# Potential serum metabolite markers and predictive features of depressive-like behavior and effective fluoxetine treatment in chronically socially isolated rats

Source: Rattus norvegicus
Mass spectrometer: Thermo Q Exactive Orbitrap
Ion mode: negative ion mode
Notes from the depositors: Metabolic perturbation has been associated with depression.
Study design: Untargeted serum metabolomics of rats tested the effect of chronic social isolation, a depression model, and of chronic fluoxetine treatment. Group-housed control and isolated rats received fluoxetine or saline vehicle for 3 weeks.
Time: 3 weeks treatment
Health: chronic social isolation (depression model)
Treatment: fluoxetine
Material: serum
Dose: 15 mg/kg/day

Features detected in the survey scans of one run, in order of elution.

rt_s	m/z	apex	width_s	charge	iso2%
1217	136.9335	6.0e3	23	-	-
1220	75.0090	3.5e5	56	-	-
1220	116.9084	2.2e5	40	-	-
1220	89.0021	6.0e4	30	-	-
1220	310.9309	1.3e4	59	-	-
1220	186.9235	8.7e3	20	-	-
1220	185.0825	8.0e3	33	-	-
1220	90.9811	6.8e3	56	-	-
1223	152.0363	7.6e3	159	-	-
1227	66.0097	4.4e4	314	-	-
1227	94.0395	9.7e3	135	-	-
1227	178.8438	8.1e3	69	-	-
1227	118.0061	7.4e3	17	-	-
1227	127.0042	7.3e3	17	-	-
1227	141.0569	6.9e3	36	-	-
1230	89.0223	2.5e5	23	-	-
1230	136.0527	8.3e3	125	-	-
1230	153.0316	6.4e3	53	-	-
1230	201.9273	6.2e3	43	-	-
1233	173.1190	7.2e3	161	-	-
1237	140.9873	3.7e4	235	-	-
1237	77.0156	1.3e4	20	-	-
1237	398.9832	9.8e3	116	-	-
1237	199.0271	7.5e3	231	-	-
1237	229.9372	7.3e3	43	-	-
1240	106.9448	6.5e3	26	-	-
1240	164.0364	6.2e3	43	-	-
1243	176.8441	8.4e3	228	-	-
1243	218.8915	8.2e3	49	-	-
1243	121.9145	6.9e3	86	-	-
1243	155.0474	6.3e3	43	-	-
1243	186.0237	6.0e3	89	-	-
1247	61.9883	4.7e5	53	-	-
1247	116.9085	2.1e5	13	-	-
1247	101.0254	1.8e5	33	-	-
1247	165.0313	7.1e3	59	-	-
1250	159.8796	3.2e4	79	-	-
1250	190.9203	5.9e3	33	-	-
1253	89.0221	3.0e5	36	-	-
1253	386.8949	6.3e3	26	-	-
1253	224.9263	5.9e3	26	-	-
1256	89.0473	7.3e4	23	-	-
1260	86.0253	6.6e3	30	-	-
1263	75.0090	3.3e5	23	-	-
1263	118.9054	2.3e5	26	-	-
1263	117.0571	1.0e5	39	1	-
1263	89.0357	4.0e4	40	-	-
1263	175.0062	8.7e3	126	-	-
1266	103.9531	9.3e3	116	-	-
1266	188.0572	9.3e3	159	-	-
1266	101.9820	9.3e3	40	-	-
1266	303.2333	5.9e3	20	-	-
1266	159.0310	5.8e3	43	-	-
1270	129.0206	2.2e4	106	-	-
1270	77.0156	1.3e4	33	-	-
1273	394.8904	8.0e3	26	-	-
1273	118.0061	7.8e3	59	-	-
1276	75.0090	3.3e5	20	-	-
1279	118.9054	2.3e5	16	-	-
1279	73.9707	8.2e4	317	-	-
1279	89.0471	7.5e4	23	-	-
1283	61.9883	4.8e5	50	-	-
1283	86.0002	1.2e5	60	-	-
1283	89.0476	6.3e4	26	-	-
1283	89.0036	4.5e4	17	-	-
1283	292.9865	1.2e4	122	-	-
1283	77.0154	1.2e4	13	-	-
1283	368.9500	9.6e3	96	-	-
1283	245.8744	8.7e3	56	-	-
1283	87.0207	8.4e3	26	-	-
1283	202.0421	7.9e3	106	-	-
1283	268.9519	6.6e3	63	-	-
1286	89.0196	4.2e4	43	-	-
1286	126.9063	1.2e4	66	-	-
1286	144.9246	6.8e3	43	-	-
1286	164.0477	6.7e3	60	-	-
1286	114.9354	6.6e3	80	-	-
1286	139.0414	6.5e3	33	-	-
1286	90.9813	6.3e3	23	-	-
1286	191.1086	6.1e3	37	-	-
1289	185.0130	9.0e3	129	-	-
1289	176.9529	8.5e3	50	-	-
1289	164.0363	6.4e3	20	-	-
1293	160.8430	5.2e5	142	-	-
1293	129.0570	3.0e5	36	-	-
1293	118.9054	2.8e5	57	-	-
1293	116.9084	2.6e5	50	-	-
1293	120.9025	7.8e4	311	-	-
1293	83.0255	7.6e4	314	-	-
1293	187.0427	3.7e4	96	-	-
1293	149.0464	1.1e4	60	-	-
1293	158.0161	1.0e4	113	-	-
1293	94.0395	9.2e3	56	-	-
1293	172.0988	8.0e3	125	-	-
1293	180.9245	8.0e3	159	-	-
1293	193.8776	7.1e3	27	-	-
1293	146.0259	6.9e3	116	-	-
1293	148.9713	6.6e3	70	-	-
1293	215.0102	6.4e3	30	-	-
1293	187.1347	6.4e3	46	-	-
1296	129.0205	2.1e4	13	-	-
1296	129.0319	1.5e4	149	-	-
1296	337.0128	8.7e3	70	-	-
1296	186.0463	8.5e3	109	-	-
1303	103.9212	8.1e3	40	-	-
1303	86.0253	7.9e3	30	-	-
1303	204.0485	6.5e3	93	-	-
1306	91.0293	2.2e5	66	-	-
1306	101.0254	1.8e5	360	-	-
1306	173.1191	7.1e3	56	-	-
1309	89.0027	6.8e4	99	-	-
1309	101.9820	8.2e3	40	-	-
1313	269.0253	1.1e4	86	-	-
1316	224.9997	2.8e4	155	-	-
1316	123.0100	7.9e3	40	-	-
1316	114.0572	7.8e3	30	-	-
1316	115.9221	6.9e3	57	-	-
1319	89.0474	6.7e4	20	-	-
1319	160.0228	6.9e3	86	-	-
1319	127.0049	6.3e3	43	-	-
1323	86.0002	1.2e5	33	-	-
1323	89.0342	5.0e4	23	-	-
1323	114.9912	1.9e4	584	-	-
1323	221.1550	7.6e3	17	-	-
1323	247.8717	6.3e3	218	-	-
1326	164.0728	6.6e3	70	-	-
1329	94.0054	1.0e4	123	-	-
1333	90.9341	6.7e4	13	-	-
1336	150.9173	1.2e4	36	-	-
1336	160.9400	9.2e3	27	-	-
1336	336.8799	7.8e3	76	-	-
1336	233.9304	6.6e3	76	-	-
1336	127.8714	6.2e3	20	-	-
1336	89.9265	5.9e3	26	-	-
1339	192.9294	3.6e5	23	1	41
1339	129.0570	2.8e5	50	-	-
1339	146.9245	1.7e5	23	-	-
1339	148.9198	6.7e4	23	-	-
1339	190.9504	3.3e4	23	-	-
1339	92.9298	3.2e4	27	-	-
1339	196.9224	2.0e4	23	-	-
1339	148.9400	1.8e4	20	-	-
1339	338.8587	1.6e4	23	-	-
1339	260.9161	1.3e4	27	-	-
1339	150.9355	1.1e4	23	-	-
1339	302.9632	1.1e4	27	-	-
1339	234.9759	1.0e4	30	-	-
1339	258.9368	9.1e3	26	-	-
1339	119.0264	9.0e3	254	-	-
1339	161.0272	7.9e3	43	-	-
1339	145.0630	7.9e3	43	-	-
1339	630.8026	7.8e3	50	-	-
1339	115.0049	6.9e3	27	-	-
1339	326.9243	6.1e3	30	-	-
1343	75.0090	3.2e5	23	-	-
1343	102.9345	1.9e4	23	-	-
1343	206.9450	1.5e4	23	-	-
1343	136.8958	7.6e3	26	-	-
1343	118.0426	6.7e3	33	-	-
1343	159.0311	5.9e3	46	-	-
1346	118.9054	2.4e5	50	-	-
1346	254.8057	6.5e3	60	-	-
1346	85.0299	6.4e3	23	-	-
1346	153.0316	6.3e3	63	-	-
1349	75.0090	3.3e5	10	-	-
1349	89.0342	4.7e4	40	-	-
1349	152.0363	7.7e3	33	-	-
1349	174.9609	6.7e3	76	-	-
1349	168.8373	6.6e3	33	-	-
1353	116.9085	2.3e5	96	-	-
1353	87.0207	8.4e3	93	-	-
1356	61.9883	5.0e5	46	-	-
1356	127.0162	4.5e4	940	-	-
1356	113.0006	4.2e4	89	-	-
1356	115.0162	2.7e4	610	-	-
1356	112.0054	1.1e4	79	-	-
1356	233.1549	8.0e3	155	-	-
1356	251.0769	7.6e3	33	-	-
1356	125.0369	6.6e3	73	-	-
1356	136.0527	6.3e3	46	-	-
1359	75.0090	3.4e5	13	-	-
1359	126.0209	3.9e4	20	-	-
1359	89.0339	3.7e4	40	-	-
1359	100.0050	1.9e4	221	-	-
1359	178.8161	1.0e4	155	-	-
1359	130.9848	8.7e3	116	-	-
1359	140.0113	7.1e3	26	-	-
1359	86.0253	6.6e3	46	-	-
1359	139.0160	6.6e3	53	-	-
1359	185.0827	6.2e3	119	-	-
1362	89.0355	4.6e4	13	-	-
1362	89.0163	4.0e4	73	-	-
1362	193.9273	1.5e4	20	-	-
1362	77.0154	1.3e4	20	-	-
1362	149.9379	9.2e3	30	-	-
1366	139.0048	8.7e3	73	-	-
1369	89.0486	3.9e4	23	-	-
1369	89.0182	3.7e4	33	-	-
1369	159.1036	1.1e4	139	-	-
1369	94.0056	1.1e4	26	-	-
1372	98.9078	2.1e4	46	-	-
1372	240.9111	2.0e4	36	-	-
1372	176.9259	1.7e4	60	-	-
1372	190.9365	1.6e4	20	-	-
1372	174.8657	1.2e4	50	-	-
1372	278.9807	1.2e4	103	-	-
1372	224.0416	6.5e3	26	-	-
1372	275.9057	6.4e3	43	-	-
1372	295.9708	6.2e3	27	-	-
1376	102.9499	2.7e5	36	-	-
1376	197.8904	1.1e5	30	-	-
1376	89.0473	7.2e4	53	-	-
1376	258.9156	5.9e4	53	-	-
1376	241.9164	4.2e4	43	-	-
1376	234.9549	3.5e4	53	-	-
1376	147.9402	2.4e4	36	-	-
1376	122.8955	2.3e4	33	-	-
1376	129.9608	2.0e4	30	-	-
1376	123.9032	1.8e4	23	-	-
1376	334.8633	1.5e4	27	-	-
1376	138.9080	1.3e4	36	-	-
1376	77.0156	1.3e4	17	-	-
1376	268.9349	1.3e4	27	-	-
1376	163.9298	1.1e4	30	-	-
1376	251.9448	1.1e4	33	-	-
1376	87.9261	9.9e3	63	-	-
1376	330.8069	9.2e3	30	-	-
1376	332.8839	8.3e3	26	-	-
1376	92.9208	7.4e3	30	-	-
1376	155.8981	6.2e3	26	-	-
1379	178.9212	2.3e5	106	1	35
1379	188.9499	2.0e5	53	-	-
1379	126.8823	1.7e5	43	-	-
1379	144.9605	1.4e5	50	1	-
1379	336.8587	1.2e5	30	1	-
1379	128.8794	1.1e5	43	-	-
1379	180.9005	8.4e4	33	-	-
1379	334.8793	6.3e4	33	1	-
1379	204.9446	6.3e4	43	-	-
1379	123.9477	6.1e4	33	-	-
1379	207.9191	4.9e4	30	-	-
1379	386.8411	4.8e4	30	-	-
1379	141.9136	4.1e4	23	-	-
1379	199.8876	3.4e4	33	-	-
1379	224.9092	3.2e4	23	-	-
1379	160.9553	2.7e4	40	-	-
1379	182.8973	2.6e4	33	-	-
1379	205.9398	2.5e4	30	-	-
1379	404.8459	2.3e4	27	-	-
1379	482.7886	2.2e4	20	-	-
1379	206.9732	2.2e4	73	-	-
1379	402.8668	2.1e4	46	-	-
1379	256.9367	2.1e4	168	-	-
1379	326.8298	1.9e4	30	-	-
1379	130.8763	1.8e4	36	-	-
1379	100.9545	1.6e4	46	-	-
1379	308.8636	1.6e4	23	-	-
1379	472.8332	1.5e4	33	-	-
1379	408.8228	1.5e4	53	-	-
1379	332.9000	1.5e4	43	-	-
1379	480.8094	1.5e4	27	-	-
1379	186.9546	1.3e4	56	-	-
1379	104.9292	1.3e4	26	-	-
1379	105.9371	1.3e4	43	-	-
1379	376.8121	1.3e4	33	-	-
1379	124.8869	1.2e4	40	-	-
1379	328.8270	1.2e4	17	-	-
1379	116.9657	1.2e4	46	-	-
1379	616.7848	1.2e4	27	-	-
1379	430.8672	1.2e4	40	-	-
1379	143.9106	1.2e4	30	-	-
1379	148.9712	1.1e4	26	-	-
1379	132.8710	1.1e4	20	-	-
1379	384.8456	1.0e4	20	-	-
1379	159.8878	1.0e4	27	-	-
1379	142.9651	1.0e4	43	-	-
1379	400.8871	1.0e4	40	-	-
1379	486.7657	9.1e3	17	-	-
1379	124.8925	9.1e3	50	-	-
1379	265.1476	8.7e3	56	-	-
1379	322.8712	7.7e3	17	-	-
1379	318.9068	7.3e3	46	-	-
1379	186.8983	7.3e3	27	-	-
1379	548.7969	7.0e3	30	-	-
1379	546.8166	6.9e3	23	-	-
1379	538.8411	6.1e3	20	-	-
1382	188.9339	1.6e5	40	1	14
1382	170.8717	1.3e5	50	-	-
1382	172.8686	7.5e4	46	-	-
1382	144.9444	6.9e4	36	-	-
1382	214.8806	4.1e4	30	-	-
1382	191.9294	3.8e4	40	-	-
1382	136.9110	3.5e4	36	-	-
1382	340.8354	2.8e4	30	-	-
1382	153.9010	2.7e4	23	-	-
1382	103.9212	2.0e4	33	-	-
1382	190.9203	1.8e4	47	-	-
1382	320.8861	1.7e4	33	-	-
1382	216.8774	1.6e4	27	-	-
1382	470.8537	1.5e4	53	-	-
1382	106.9448	1.1e4	30	-	-
1382	224.9263	1.1e4	50	-	-
1382	168.8765	8.3e3	76	-	-
1382	218.9695	7.5e3	43	-	-
1382	220.8964	7.3e3	23	-	-
1382	350.8740	7.2e3	23	-	-
1382	476.7751	6.8e3	27	-	-
1382	148.9922	6.7e3	80	-	-
1386	61.9882	5.1e5	57	-	-
1386	134.8663	3.7e5	581	-	-
1386	129.0570	2.8e5	40	-	-
1386	91.0293	2.3e5	37	-	-
1386	324.8505	1.9e4	33	-	-
1386	243.9131	1.7e4	33	-	-
1386	193.8776	1.4e4	63	-	-
1386	268.9519	1.1e4	76	-	-
1386	127.8715	1.1e4	40	-	-
1386	254.8057	1.0e4	30	-	-
1386	630.8018	8.8e3	40	-	-
1386	146.0259	8.3e3	70	-	-
1386	201.9273	8.2e3	70	-	-
1386	378.9054	6.3e3	27	-	-
1386	181.9314	6.1e3	152	-	-
1386	349.8666	6.1e3	27	-	-
1386	195.8747	6.0e3	30	-	-
1389	232.9756	3.2e4	122	-	-
1389	129.0207	2.0e4	53	-	-
1389	112.9910	1.4e4	47	-	-
1389	248.8871	8.9e3	43	-	-
1389	171.9873	7.0e3	208	-	-
1389	292.9135	6.7e3	63	-	-
1389	207.9317	6.4e3	37	-	-
1392	135.0311	3.1e4	208	-	-
1392	326.9032	1.8e4	86	-	-
1392	121.9145	9.3e3	218	-	-
1392	150.9925	6.5e3	56	-	-
1396	89.0221	2.6e5	30	-	-
1396	394.8905	1.1e4	37	-	-
1396	178.8435	6.7e3	46	-	-
1399	75.0090	3.4e5	23	-	-
1399	214.8976	6.8e4	298	-	-
1399	216.8944	4.1e4	363	-	-
1399	324.9239	2.3e4	139	-	-
1399	302.9419	1.7e4	103	-	-
1402	215.0104	6.9e3	76	-	-
1402	306.9192	6.8e3	23	-	-
1406	89.0023	5.9e4	13	-	-
1409	89.0152	4.3e4	17	-	-
1412	116.9085	2.1e5	17	-	-
1412	131.0725	1.0e5	370	-	-
1412	94.0395	8.4e3	350	-	-
1412	237.9036	6.8e3	90	-	-
1416	86.0002	1.3e5	53	-	-
1416	77.0156	1.3e4	36	-	-
1419	172.0988	8.8e3	188	-	-
1419	115.0050	7.5e3	73	-	-
1422	75.0090	3.1e5	30	-	-
1422	128.0462	2.7e4	600	-	-
1422	181.0727	9.0e3	218	-	-
1422	191.9600	6.3e3	20	-	-
1422	299.9187	5.8e3	30	-	-
1426	360.9740	8.6e3	69	-	-
1426	118.0173	8.0e3	23	-	-
1426	199.0271	7.2e3	115	-	-
1426	438.9167	6.4e3	37	-	-
1426	238.9319	6.2e3	198	-	-
1426	162.8437	6.1e3	27	-	-
1429	185.0131	9.9e3	56	-	-
1429	160.0228	7.7e3	53	-	-
1429	286.9695	7.6e3	99	-	-
1429	178.8437	6.4e3	122	-	-
1432	129.0570	2.9e5	53	-	-
1432	118.9054	2.5e5	46	-	-
1432	86.0002	1.2e5	23	-	-
1432	95.0257	1.3e4	515	-	-
1432	173.1190	8.2e3	109	-	-
1432	186.0463	7.7e3	122	-	-
1432	160.0414	6.0e3	20	-	-
1435	116.9085	2.3e5	26	-	-
1435	238.9499	1.3e4	30	-	-
1435	452.9225	8.6e3	30	-	-
1435	159.9802	7.5e3	89	-	-
1435	245.8746	7.5e3	80	-	-
1435	164.0363	7.2e3	115	-	-
1435	221.1551	6.4e3	93	-	-
1435	263.0084	6.2e3	86	-	-
1439	87.0082	1.9e4	33	-	-
1439	269.0252	9.9e3	63	-	-
1439	141.0569	9.3e3	158	-	-
1442	92.9755	8.6e4	755	-	-
1442	201.0387	8.3e4	201	1	-
1442	89.0481	6.0e4	13	-	-
1442	186.0237	7.2e3	172	-	-
1442	204.0485	6.4e3	33	-	-
1445	118.9054	2.3e5	39	-	-
1445	77.0155	1.2e4	13	-	-
1445	123.0294	1.1e4	607	-	-
1449	89.0028	6.6e4	66	-	-
1449	89.0154	4.1e4	33	-	-
1449	89.0343	3.9e4	56	-	-
